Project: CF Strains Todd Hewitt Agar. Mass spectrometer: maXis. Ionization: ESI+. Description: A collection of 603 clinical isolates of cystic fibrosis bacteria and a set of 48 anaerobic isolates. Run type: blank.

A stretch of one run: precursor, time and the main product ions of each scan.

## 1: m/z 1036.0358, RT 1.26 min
943.9916, 100
944.9871, 33
945.9891, 22
875.4049, 14
175.0386, 13
115.0380, 13
115.0816, 12
852.0245, 12
141.0545, 11
926.2947, 11
922.0248, 11
943.6060, 10
379.2246, 10
962.0207, 10
775.8438, 9
944.1007, 8
928.2803, 6
944.5283, 6
923.0124, 6

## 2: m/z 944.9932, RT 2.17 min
944.9891, 100
529.8722, 92
730.8510, 73
739.7724, 60
608.7669, 55
808.9984, 49
810.9786, 46
637.8384, 44
510.0099, 42
651.4661, 41
712.0616, 40
685.0618, 38
129.0151, 37
210.9888, 36
729.7819, 36
737.9352, 36
770.1292, 36
885.1605, 35
922.0597, 35
707.8242, 33
699.8132, 31

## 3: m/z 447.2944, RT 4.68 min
447.2932, 100
336.9751, 17
177.9889, 14
187.1993, 14
198.2397, 12
250.9803, 12
166.9779, 12
353.0063, 12
204.9458, 12
376.9443, 12
445.2756, 12
253.9874, 12
357.0103, 12
238.1758, 11
290.9812, 11
276.9429, 10
379.0546, 10
313.9579, 9
246.9903, 9
314.9273, 9
282.9799, 9
298.1357, 9
113.0013, 9
285.9841, 9
331.2123, 9
223.0147, 9
259.0594, 9
308.9971, 9

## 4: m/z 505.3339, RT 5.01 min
505.3372, 100
286.8656, 14
184.0628, 13
308.0228, 13
285.9807, 13
341.9783, 12
447.2768, 11
281.9642, 10
211.0928, 10
229.9854, 10
184.0170, 10
358.2357, 10
276.9892, 9
151.0082, 9
176.0633, 9
236.0544, 9
342.0151, 9
352.0208, 9
499.3857, 9
244.0126, 9
343.9074, 9
255.0244, 8
374.0359, 8
441.2139, 8
225.1245, 8
342.9164, 8
255.1546, 7
257.0060, 7

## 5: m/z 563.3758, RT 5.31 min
563.3739, 100
354.9548, 10
284.0510, 9
223.1245, 9
149.0238, 8
346.1709, 8
282.0276, 8
341.1847, 8
363.9549, 8
384.9875, 8
486.9718, 8
187.9888, 8
251.1220, 8
275.0076, 8
326.9893, 8
131.0008, 8
176.8767, 8
401.0104, 8
99.9850, 7
362.0157, 7
235.1329, 7
247.0965, 7
358.8530, 7
259.0369, 7
485.0435, 7
151.0155, 7
274.1018, 7
367.2885, 7

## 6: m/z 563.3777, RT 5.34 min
563.3791, 100
149.0166, 10
319.9746, 10
439.6663, 10
347.1186, 9
151.0058, 8
334.9639, 8
159.0444, 8
130.9998, 7
223.0533, 7
392.0643, 7
401.0504, 7
109.0676, 7
291.7584, 7
316.9797, 7
369.0013, 7
246.9872, 7
344.3500, 6
418.0752, 6
523.5038, 6
324.9580, 6
346.9667, 6
395.0931, 6
546.2698, 6
384.0561, 6
305.1583, 6
344.9110, 6
286.9869, 5

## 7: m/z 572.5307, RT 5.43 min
526.5043, 100
460.4984, 21
498.4840, 19
131.0003, 18
149.0140, 17
386.9870, 17
395.9665, 16
167.0472, 15
175.0360, 15
400.9943, 15
100.9530, 14
285.2112, 14
336.0705, 14
406.0017, 14
430.8652, 14
442.4840, 14
223.0502, 13
359.1203, 13
454.0413, 13
440.8713, 13
443.0194, 13
502.0233, 13
249.9230, 13
537.0807, 13
453.4992, 12
482.9790, 12
408.9270, 12
395.4801, 12

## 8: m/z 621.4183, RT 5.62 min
621.4218, 100
477.9807, 24
345.1357, 17
531.4976, 16
526.5107, 16
107.1452, 15
533.3645, 15
482.4852, 15
155.0682, 15
167.0266, 14
341.9780, 14
252.9427, 14
202.0728, 13
354.8608, 13
455.1007, 13
456.0894, 13
540.0377, 12
553.2466, 12
135.0566, 12
286.9528, 12
176.0658, 11
557.0311, 11
131.0029, 11
352.7780, 11
398.8990, 10
474.8047, 10
489.4706, 10
491.1654, 10

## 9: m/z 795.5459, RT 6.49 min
795.5427, 100
217.1431, 18
417.7458, 18
792.4494, 18
162.0518, 18
327.9857, 17
291.2118, 17
149.0116, 16
605.0842, 16
249.9357, 16
520.8324, 16
417.2949, 15
473.1388, 15
233.1643, 15
353.9330, 14
733.0010, 14
164.9853, 14
614.0265, 14
792.5837, 14
309.0074, 13
332.9692, 13
538.8930, 13
681.9799, 13
716.0298, 13
473.2209, 13
655.2213, 13
471.7690, 13
614.8149, 12

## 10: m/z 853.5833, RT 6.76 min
853.5844, 100
626.0449, 15
270.9644, 14
118.1018, 13
299.1971, 12
123.1141, 12
583.9035, 12
439.8577, 11
731.0714, 11
681.8293, 10
809.4961, 10
216.9205, 10
420.9128, 9
794.2971, 9
583.2168, 9
729.1001, 9
135.0035, 9
652.5320, 9
720.8091, 9
770.0354, 9
131.0030, 8
249.1851, 8
526.0034, 8
807.9813, 8
603.5154, 8
691.7171, 8
603.0906, 8
618.9227, 8

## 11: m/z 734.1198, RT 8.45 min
184.0710, 100
345.1636, 15
666.9260, 14
232.1005, 14
509.8171, 14
732.5478, 13
86.1018, 13
405.3253, 13
479.0510, 12
594.3063, 12
414.6718, 12
379.8406, 12
182.1046, 12
472.7671, 11
623.4018, 11
730.5182, 11
715.0196, 11
344.1682, 10
232.0776, 10
373.2252, 10
520.7372, 10
590.5081, 10
620.9176, 10
646.9938, 10
591.0251, 9
528.7701, 9
322.3079, 9
567.4062, 9

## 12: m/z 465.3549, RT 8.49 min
465.3557, 100
427.2912, 8
118.9806, 8
249.0252, 7
134.0122, 6
266.9967, 6
228.8984, 6
183.1685, 6
311.2971, 5
227.2622, 5
462.3651, 5
118.0630, 5
225.0768, 5
148.8589, 5
361.3466, 4
366.8049, 4
353.2379, 4
348.0673, 3
306.7159, 3
463.3186, 3
363.0908, 3
138.9049, 3

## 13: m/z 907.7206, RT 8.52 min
465.3553, 100
466.3580, 34
283.0153, 28
628.5259, 17
465.2462, 14
436.2549, 13
392.2414, 12
781.5610, 11
437.3060, 11
640.9756, 11
606.5083, 10
134.0191, 10
284.8289, 10
118.0932, 10
301.9717, 10
468.3644, 10
765.3211, 10
339.2891, 9
466.5163, 9
627.5389, 9
635.9726, 9
176.0660, 8
615.7866, 8
616.4429, 8
772.5092, 8
373.0793, 8
848.0204, 8
780.4750, 8

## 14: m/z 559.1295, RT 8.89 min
559.1270, 100
357.0632, 17
388.7956, 14
194.0217, 12
133.0816, 12
186.1235, 11
204.1296, 11
362.0721, 10
556.4024, 10
557.3807, 10
299.2484, 9
346.7885, 9
176.0605, 9
270.9805, 9
299.0593, 9
556.8762, 9
226.9593, 8
515.5103, 8
283.0431, 8
361.1912, 8
260.8186, 7
297.0790, 7
301.0531, 7
185.1349, 6
439.7281, 6
540.5504, 6
281.1233, 6
132.1019, 5

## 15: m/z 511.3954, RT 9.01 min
511.3926, 100
509.3511, 25
353.1667, 17
274.0886, 16
118.9740, 15
325.0079, 15
133.1001, 14
282.2780, 14
247.1089, 13
213.1484, 12
499.8610, 11
242.8463, 11
395.1877, 10
283.2708, 10
399.2671, 10
399.3044, 10
471.3762, 9
411.2338, 8
506.4561, 7

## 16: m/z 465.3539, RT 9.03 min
465.3541, 100
185.2405, 9
158.9616, 9
353.2336, 8
204.0644, 7
235.0931, 7
433.3404, 6
463.3358, 6
134.9273, 6
412.2422, 5
349.3143, 5
427.3115, 5
353.2750, 5
445.3405, 4
162.9032, 4
291.9517, 3
324.2127, 3
354.8123, 3

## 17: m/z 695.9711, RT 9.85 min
203.1281, 100
200.1215, 100
87.0461, 72
229.1404, 60
145.0864, 54
694.4478, 52
552.4982, 45
200.0378, 39
159.1396, 34
270.8171, 33
551.5016, 33
413.2681, 32
164.9342, 32
217.1460, 32
258.1641, 32
425.7432, 32
594.1607, 32
319.1961, 31
337.2779, 31
693.6163, 31
533.3419, 30
139.0736, 30
287.1820, 30
420.7760, 29
163.8611, 29
261.1648, 29
588.4421, 29
525.0601, 28

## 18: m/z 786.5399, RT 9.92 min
184.0741, 100
784.5816, 83
786.5439, 52
175.1342, 40
603.5288, 32
273.1859, 27
244.1638, 23
185.1083, 22
115.0733, 21
141.0736, 19
264.1849, 19
235.1931, 17
258.1709, 17
117.0913, 17
235.1695, 17
200.1281, 16
776.5319, 16
175.9528, 16
206.1345, 16
389.2715, 16
783.0546, 16
782.5652, 14
302.2017, 14
267.2731, 14
182.0163, 14
445.2741, 13
186.1185, 13
233.1738, 13

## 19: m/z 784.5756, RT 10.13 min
184.0729, 100
200.1223, 22
603.5251, 21
185.0795, 14
492.9785, 14
784.5796, 13
132.1135, 13
444.1419, 12
227.1244, 11
413.9395, 11
203.1229, 11
335.7648, 11
179.0753, 11
684.1937, 11
772.8188, 11
291.2086, 10
569.6389, 10
207.9961, 10
217.1052, 10
604.5321, 10
215.1354, 10
308.0963, 10
481.9228, 10
723.4755, 10
284.8235, 10
489.6737, 10
215.1558, 9
584.1971, 9

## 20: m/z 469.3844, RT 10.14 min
469.3863, 100
162.9970, 15
413.3286, 14
161.0158, 13
328.8286, 13
132.9854, 12
241.1052, 11
431.3274, 11
242.2858, 11
265.0446, 11
429.3096, 11
91.9798, 10
212.2408, 10
467.4480, 10
184.8943, 9
310.2596, 9
284.8118, 8
427.3237, 8
245.1098, 8
466.3693, 8
467.3964, 8
445.3110, 7
467.3663, 7
311.0935, 7
382.8528, 7
280.2708, 7
299.0869, 7
380.2550, 7

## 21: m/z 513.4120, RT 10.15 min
513.4105, 100
361.7773, 13
176.0604, 12
367.2463, 12
433.9779, 12
356.3379, 11
304.9739, 10
176.0316, 10
429.9701, 10
127.1097, 10
141.1678, 10
471.0998, 9
264.0132, 9
337.0843, 9
117.0606, 9
510.0771, 9
231.2441, 9
184.9159, 8
381.8025, 8
310.8060, 8
478.3677, 8
469.3376, 8
342.7652, 8
385.1156, 8
451.9004, 7
511.3557, 7
201.1245, 7
284.8223, 7

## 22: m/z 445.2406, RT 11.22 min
445.2395, 100
399.2345, 40
342.1949, 22
184.8906, 21
176.0622, 21
343.2069, 20
216.9232, 20
443.3383, 20
110.0349, 19
311.2477, 18
341.1918, 18
311.0092, 16
400.2300, 16
107.9616, 15
226.9533, 15
273.1643, 15
435.9346, 14
133.1022, 13
231.1624, 13
280.9966, 13
364.2580, 13
442.3917, 13
140.0528, 12
181.9516, 11
211.0290, 11
288.2845, 11
443.1865, 11
175.0319, 11

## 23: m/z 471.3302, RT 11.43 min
471.3295, 100
469.3773, 26
356.0234, 15
132.1022, 15
104.9692, 14
176.0693, 14
195.0953, 13
200.9522, 12
401.0029, 11
220.0502, 11
373.1334, 11
379.4344, 11
175.0416, 11
411.0853, 11
171.1395, 10
288.1805, 10
441.4441, 10
80.9446, 10
302.9677, 10
184.8866, 9
469.3376, 9
134.0215, 9
332.9697, 9
135.0037, 9
403.1834, 9
265.0775, 8
355.0676, 8
282.9768, 7

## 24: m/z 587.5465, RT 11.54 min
587.5466, 100
226.9544, 30
244.0527, 13
218.9159, 12
584.8953, 12
82.9419, 12
286.0612, 12
368.7183, 12
184.8942, 11
381.8965, 11
184.9214, 11
188.9739, 11
296.7092, 11
216.9266, 10
321.0348, 10
176.0619, 10
347.1997, 10
284.8051, 10
417.2500, 10
90.9776, 9
337.9353, 9
328.8898, 9
520.2742, 9
513.3418, 9
584.3645, 9
107.9657, 8
242.8431, 8
246.0724, 8

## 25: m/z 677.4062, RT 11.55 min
677.4034, 100
279.0806, 21
406.9556, 21
336.9237, 21
480.9190, 20
675.4531, 20
221.0831, 18
210.0484, 18
551.2706, 18
158.9632, 18
227.1421, 18
261.8953, 18
599.3712, 18
148.0280, 17
269.9998, 17
495.9927, 17
216.9176, 17
464.8170, 17
573.1785, 17
496.5463, 16
608.3890, 16
165.0848, 15
269.3012, 15
337.9681, 15
346.9590, 15
513.7743, 15
545.3821, 15
258.9599, 14

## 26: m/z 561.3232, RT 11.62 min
559.5253, 100
561.3204, 58
559.3773, 45
176.0671, 35
235.0021, 16
202.9870, 16
140.0766, 15
515.3267, 15
283.2812, 15
226.8849, 13
471.1351, 13
90.9783, 13
429.2828, 13
199.1394, 13
186.9031, 12
226.9464, 11
162.9979, 11
190.9250, 11
559.1985, 11
175.0303, 11
363.1707, 11
255.0247, 10
440.4464, 10
312.0450, 10
310.8837, 10
495.3651, 10
128.9544, 10
558.3818, 10

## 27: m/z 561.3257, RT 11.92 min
559.5150, 100
561.3234, 74
559.3837, 51
162.0512, 27
226.9516, 16
90.9803, 13
515.3149, 13
176.0653, 13
191.9317, 12
558.3228, 12
291.8704, 12
310.3205, 12
302.2240, 11
139.0760, 11
310.2634, 11
193.0071, 11
252.8798, 10
558.3885, 10
128.9565, 10
181.1269, 10
217.0466, 10
255.0546, 10
305.0020, 10
486.0950, 10
422.0803, 10
286.9734, 10
503.2716, 10
135.0073, 9

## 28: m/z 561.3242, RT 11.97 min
561.3172, 100
559.3846, 61
559.5170, 45
162.0492, 20
282.2867, 19
558.8955, 17
515.3287, 16
226.9684, 15
176.0764, 13
226.9461, 12
204.0530, 12
302.2617, 12
200.9567, 12
267.2662, 11
310.3124, 11
158.9616, 10
416.3613, 10
325.2121, 10
459.2579, 10
559.6900, 10
536.3596, 10
358.1528, 10
165.0184, 9
200.8342, 9
216.9232, 9
298.0256, 9
160.9654, 9
371.9855, 9

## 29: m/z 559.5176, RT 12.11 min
559.5166, 100
226.9543, 24
176.0728, 18
120.9882, 16
135.0081, 16
357.1453, 15
352.8044, 15
298.9565, 13
176.1081, 13
379.1898, 13
134.0144, 13
286.9867, 12
295.9975, 12
345.0436, 12
162.0499, 12
557.4866, 12
158.9641, 12
235.1115, 11
183.0555, 11
513.3375, 11
218.9244, 11
550.0533, 11
557.5504, 10
90.9749, 10
284.8220, 10
178.8943, 10
294.9450, 10
320.9174, 10

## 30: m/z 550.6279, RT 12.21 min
550.6325, 100
347.9418, 29
511.1385, 20
385.2302, 17
105.0691, 16
107.9660, 15
209.9452, 15
212.9486, 15
162.9949, 14
343.2226, 14
148.0670, 14
157.0827, 14
481.2647, 14
395.3229, 13
134.9992, 13
227.1637, 13
530.3448, 13
299.3663, 12
364.9879, 12
216.9180, 12
328.1196, 12
468.2618, 12
211.0412, 12
350.8029, 12
462.9857, 12
537.6995, 12
175.0364, 11
282.9035, 11
